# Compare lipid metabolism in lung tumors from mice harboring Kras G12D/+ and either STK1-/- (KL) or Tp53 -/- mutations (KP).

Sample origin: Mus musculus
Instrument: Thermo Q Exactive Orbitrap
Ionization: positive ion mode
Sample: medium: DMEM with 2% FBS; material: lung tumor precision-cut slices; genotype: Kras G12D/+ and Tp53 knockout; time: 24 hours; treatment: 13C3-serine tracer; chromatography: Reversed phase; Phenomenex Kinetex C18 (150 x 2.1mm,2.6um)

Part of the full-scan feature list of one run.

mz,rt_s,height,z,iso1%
318.191,264,1.1e6,1,15
732.554,266,7.3e5,1,47
258.206,267,1.3e6,1,16
457.327,267,6.6e5,1,25
294.167,267,5.5e5,1,13
280.188,268,4.5e6,1,14
331.205,268,3.9e6,1,19
359.290,268,1.9e6,1,18
286.128,268,1.2e6,1,13
353.187,268,8.2e5,1,30
367.209,268,5.3e5,1,19
467.348,270,6.1e5,1,24
451.314,270,1.4e6,1,22
411.322,271,2.2e6,1,24
734.569,272,1.1e6,-,-
284.162,272,5.6e5,1,13
325.285,272,1.0e6,1,20
471.343,273,1.6e6,1,25
310.199,273,7.5e5,1,15
493.325,273,7.4e5,1,24
257.211,273,5.4e5,1,17
464.166,275,3.9e6,1,23
545.297,277,1.8e6,1,28
315.264,277,1.1e6,1,9
257.222,277,6.9e5,1,16
279.204,277,5.5e5,1,15
314.232,279,6.7e5,1,20
465.330,279,4.1e6,1,26
502.396,279,1.0e6,1,29
343.295,279,6.3e5,1,22
485.358,281,2.4e6,1,30
329.243,281,5.6e5,1,17
270.206,281,1.2e6,1,15
507.340,281,1.1e6,1,26
469.363,282,7.5e5,1,25
310.178,283,7.4e5,1,11
299.233,284,6.0e5,1,16
559.312,284,3.3e6,1,29
339.228,284,6.4e5,1,19
427.316,284,6.2e5,1,23
